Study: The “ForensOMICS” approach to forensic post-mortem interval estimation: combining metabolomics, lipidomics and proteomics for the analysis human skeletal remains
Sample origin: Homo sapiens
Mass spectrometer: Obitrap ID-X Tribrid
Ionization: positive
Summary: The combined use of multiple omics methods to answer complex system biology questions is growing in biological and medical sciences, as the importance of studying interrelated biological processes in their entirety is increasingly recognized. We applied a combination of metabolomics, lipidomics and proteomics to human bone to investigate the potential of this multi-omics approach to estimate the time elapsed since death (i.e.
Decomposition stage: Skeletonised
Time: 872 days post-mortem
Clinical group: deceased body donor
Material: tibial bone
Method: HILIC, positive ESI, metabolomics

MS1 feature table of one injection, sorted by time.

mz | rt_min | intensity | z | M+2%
705.0113 | 2.54 | 1.1e5 | - | -
843.5818 | 2.54 | 1.1e5 | - | -
356.1814 | 2.54 | 1.0e5 | - | -
709.4440 | 2.54 | 9.2e4 | - | -
836.5873 | 2.54 | 9.2e4 | - | -
640.5353 | 2.54 | 9.0e4 | - | -
491.8751 | 2.54 | 8.9e4 | - | -
580.4285 | 2.54 | 8.9e4 | - | -
347.2616 | 2.54 | 8.1e4 | - | -
493.9840 | 2.54 | 7.8e4 | - | -
920.6853 | 2.54 | 7.1e4 | - | -
949.7209 | 2.54 | 6.8e4 | - | -
419.3156 | 2.55 | 5.9e4 | - | -
550.3841 | 2.56 | 2.3e5 | - | -
261.1227 | 2.56 | 1.7e5 | - | -
326.3773 | 2.56 | 1.7e5 | - | -
298.2007 | 2.56 | 1.6e5 | - | -
304.2993 | 2.56 | 1.4e5 | - | -
876.6603 | 2.56 | 8.5e4 | - | -
254.1746 | 2.56 | 7.8e4 | - | -
401.1970 | 2.56 | 7.2e4 | - | -
272.1850 | 2.57 | 6.2e5 | - | -
339.2275 | 2.57 | 1.6e5 | - | -
393.2749 | 2.57 | 1.2e5 | - | -
185.1168 | 2.57 | 1.2e5 | - | -
312.2159 | 2.57 | 9.6e4 | - | -
367.2587 | 2.57 | 9.1e4 | - | -
277.1542 | 2.57 | 8.4e4 | - | -
621.3916 | 2.57 | 7.8e4 | - | -
198.1121 | 2.58 | 6.1e5 | - | -
371.2541 | 2.58 | 6.0e5 | 1 | -
428.2821 | 2.58 | 1.8e5 | - | -
426.2658 | 2.58 | 1.5e5 | - | -
279.1612 | 2.58 | 1.5e5 | - | -
156.1016 | 2.59 | 3.9e5 | - | -
421.2442 | 2.59 | 1.9e5 | - | -
284.1851 | 2.59 | 1.6e5 | - | -
274.1643 | 2.59 | 1.5e5 | - | -
304.1901 | 2.59 | 1.5e5 | - | -
265.1793 | 2.59 | 1.3e5 | - | -
333.2054 | 2.60 | 6.4e5 | - | -
390.2671 | 2.60 | 6.2e5 | - | -
603.4724 | 2.60 | 5.9e5 | - | -
317.2104 | 2.60 | 5.1e5 | - | -
335.2211 | 2.60 | 5.0e5 | - | -
211.1325 | 2.60 | 4.6e5 | - | -
160.0965 | 2.60 | 4.6e5 | - | -
100.0754 | 2.60 | 4.1e5 | - | -
361.2372 | 2.60 | 4.0e5 | - | -
394.2259 | 2.60 | 3.9e5 | - | -
241.1794 | 2.60 | 3.8e5 | - | -
374.2537 | 2.60 | 3.6e5 | - | -
404.2640 | 2.60 | 3.6e5 | - | -
377.2327 | 2.60 | 3.5e5 | - | -
265.1462 | 2.60 | 3.3e5 | - | -
221.1532 | 2.60 | 3.3e5 | - | -
359.2217 | 2.60 | 3.2e5 | - | -
344.2425 | 2.60 | 3.2e5 | - | -
371.1603 | 2.60 | 3.2e5 | - | -
271.1533 | 2.60 | 3.2e5 | - | -
364.2116 | 2.60 | 3.1e5 | - | -
282.1695 | 2.60 | 3.1e5 | - | -
319.2262 | 2.60 | 3.0e5 | - | -
344.1814 | 2.60 | 3.0e5 | - | -
377.1991 | 2.60 | 2.7e5 | - | -
356.2428 | 2.60 | 2.7e5 | - | -
342.2273 | 2.60 | 2.7e5 | - | -
335.1709 | 2.60 | 2.6e5 | - | -
300.1801 | 2.60 | 2.6e5 | - | -
414.3576 | 2.60 | 2.6e5 | - | -
193.1219 | 2.60 | 2.6e5 | - | -
232.1539 | 2.60 | 2.5e5 | - | -
418.2797 | 2.60 | 2.5e5 | - | -
375.2169 | 2.60 | 2.5e5 | - | -
307.1899 | 2.60 | 2.4e5 | - | -
310.2091 | 2.60 | 2.4e5 | - | -
384.2382 | 2.60 | 2.4e5 | - | -
139.0750 | 2.60 | 2.4e5 | - | -
275.1848 | 2.60 | 2.3e5 | - | -
408.2379 | 2.60 | 2.3e5 | - | -
256.1538 | 2.60 | 2.2e5 | - | -
270.1694 | 2.60 | 2.2e5 | - | -
343.2263 | 2.60 | 2.2e5 | - | -
404.2463 | 2.60 | 2.1e5 | - | -
146.9800 | 2.60 | 2.1e5 | - | -
301.2122 | 2.60 | 2.1e5 | - | -
242.1381 | 2.60 | 2.0e5 | - | -
294.1693 | 2.60 | 2.0e5 | - | -
319.2109 | 2.60 | 1.9e5 | - | -
428.2636 | 2.60 | 1.9e5 | - | -
395.2424 | 2.60 | 1.9e5 | - | -
245.1127 | 2.60 | 1.9e5 | - | -
409.2207 | 2.60 | 1.9e5 | - | -
153.0907 | 2.60 | 1.9e5 | - | -
386.2533 | 2.60 | 1.8e5 | - | -
360.2381 | 2.60 | 1.8e5 | - | -
608.4872 | 2.60 | 1.8e5 | - | -
315.1936 | 2.60 | 1.7e5 | - | -
212.1278 | 2.60 | 1.7e5 | - | -
318.2268 | 2.60 | 1.7e5 | - | -
385.2216 | 2.60 | 1.7e5 | - | -
430.2797 | 2.60 | 1.7e5 | - | -
410.2531 | 2.60 | 1.5e5 | - | -
236.1276 | 2.60 | 1.4e5 | - | -
299.1845 | 2.60 | 1.2e5 | - | -
257.1490 | 2.60 | 1.2e5 | - | -
405.2782 | 2.60 | 1.2e5 | - | -
343.2113 | 2.60 | 1.2e5 | - | -
153.1270 | 2.60 | 1.2e5 | - | -
266.1380 | 2.60 | 1.1e5 | - | -
368.3161 | 2.61 | 6.1e5 | - | -
412.3422 | 2.61 | 6.1e5 | - | -
496.3992 | 2.61 | 5.7e5 | 1 | -
224.1277 | 2.61 | 5.5e5 | - | -
582.4718 | 2.61 | 5.1e5 | 1 | -
385.3791 | 2.61 | 4.7e5 | - | -
446.3263 | 2.61 | 4.7e5 | - | -
306.2424 | 2.61 | 4.4e5 | - | -
277.2156 | 2.61 | 4.4e5 | - | -
239.1636 | 2.61 | 4.3e5 | - | -
586.4456 | 2.61 | 4.3e5 | - | -
449.2755 | 2.61 | 4.1e5 | - | -
229.1430 | 2.61 | 4.1e5 | - | -
395.2905 | 2.61 | 4.1e5 | - | -
402.2309 | 2.61 | 4.1e5 | 1 | -
400.3420 | 2.61 | 4.1e5 | - | -
144.9818 | 2.61 | 4.0e5 | - | -
588.4613 | 2.61 | 3.9e5 | 1 | -
460.3419 | 2.61 | 3.9e5 | - | -
624.4821 | 2.61 | 3.8e5 | 1 | -
626.4970 | 2.61 | 3.7e5 | - | -
476.3729 | 2.61 | 3.7e5 | - | -
338.2319 | 2.61 | 3.7e5 | - | -
366.2275 | 2.61 | 3.5e5 | - | -
378.3003 | 2.61 | 3.5e5 | - | -
357.3472 | 2.61 | 3.5e5 | - | -
462.3213 | 2.61 | 3.5e5 | - | -
393.2271 | 2.61 | 3.4e5 | - | -
299.1997 | 2.61 | 3.4e5 | - | -
560.4299 | 2.61 | 3.3e5 | - | -
353.2319 | 2.61 | 3.2e5 | - | -
515.3829 | 2.61 | 3.1e5 | - | -
379.2148 | 2.61 | 3.0e5 | - | -
340.2114 | 2.61 | 3.0e5 | - | -
244.1538 | 2.61 | 2.8e5 | - | -
474.3572 | 2.61 | 2.7e5 | - | -
450.3209 | 2.61 | 2.7e5 | - | -
465.2704 | 2.61 | 2.7e5 | - | -
355.2590 | 2.61 | 2.7e5 | - | -
142.0859 | 2.61 | 2.6e5 | - | -
363.2535 | 2.61 | 2.6e5 | - | -
490.3884 | 2.61 | 2.6e5 | - | -
412.2692 | 2.61 | 2.5e5 | - | -
338.1955 | 2.61 | 2.5e5 | - | -
534.4142 | 2.61 | 2.5e5 | - | -
382.2226 | 2.61 | 2.5e5 | - | -
259.1898 | 2.61 | 2.4e5 | - | -
607.5019 | 2.61 | 2.4e5 | - | -
426.3575 | 2.61 | 2.3e5 | - | -
532.3990 | 2.61 | 2.3e5 | - | -
223.1688 | 2.61 | 2.2e5 | - | -
195.1374 | 2.61 | 2.2e5 | - | -
210.1483 | 2.61 | 2.2e5 | - | -
258.1693 | 2.61 | 2.2e5 | - | -
590.4401 | 2.61 | 2.2e5 | - | -
337.2367 | 2.61 | 2.2e5 | - | -
553.4204 | 2.61 | 2.1e5 | - | -
296.2297 | 2.61 | 2.1e5 | - | -
272.2581 | 2.61 | 2.1e5 | - | -
646.4669 | 2.61 | 2.1e5 | - | -
186.1121 | 2.61 | 2.0e5 | - | -
465.3683 | 2.61 | 2.0e5 | - | -
455.3842 | 2.61 | 2.0e5 | - | -
575.4415 | 2.61 | 2.0e5 | - | -
491.3845 | 2.61 | 2.0e5 | - | -
200.1277 | 2.61 | 2.0e5 | - | -
529.3988 | 2.61 | 2.0e5 | - | -
363.2380 | 2.61 | 1.9e5 | - | -
380.2798 | 2.61 | 1.9e5 | - | -
501.3675 | 2.61 | 1.9e5 | - | -
392.2433 | 2.61 | 1.9e5 | - | -
359.1885 | 2.61 | 1.9e5 | - | -
283.1898 | 2.61 | 1.9e5 | - | -
139.1114 | 2.61 | 1.9e5 | - | -
253.1430 | 2.61 | 1.9e5 | - | -
520.3993 | 2.61 | 1.9e5 | - | -
239.1386 | 2.61 | 1.8e5 | - | -
286.1391 | 2.61 | 1.8e5 | - | -
391.2112 | 2.61 | 1.8e5 | - | -
533.3952 | 2.61 | 1.7e5 | - | -
547.4104 | 2.61 | 1.7e5 | - | -
227.1272 | 2.61 | 1.6e5 | - | -
128.0703 | 2.61 | 1.6e5 | - | -
411.2369 | 2.61 | 1.6e5 | - | -
601.4574 | 2.61 | 1.6e5 | - | -
378.2491 | 2.61 | 1.5e5 | - | -
235.1324 | 2.61 | 1.5e5 | - | -
402.2474 | 2.61 | 1.5e5 | - | -
281.1743 | 2.61 | 1.5e5 | - | -
410.2212 | 2.61 | 1.5e5 | - | -
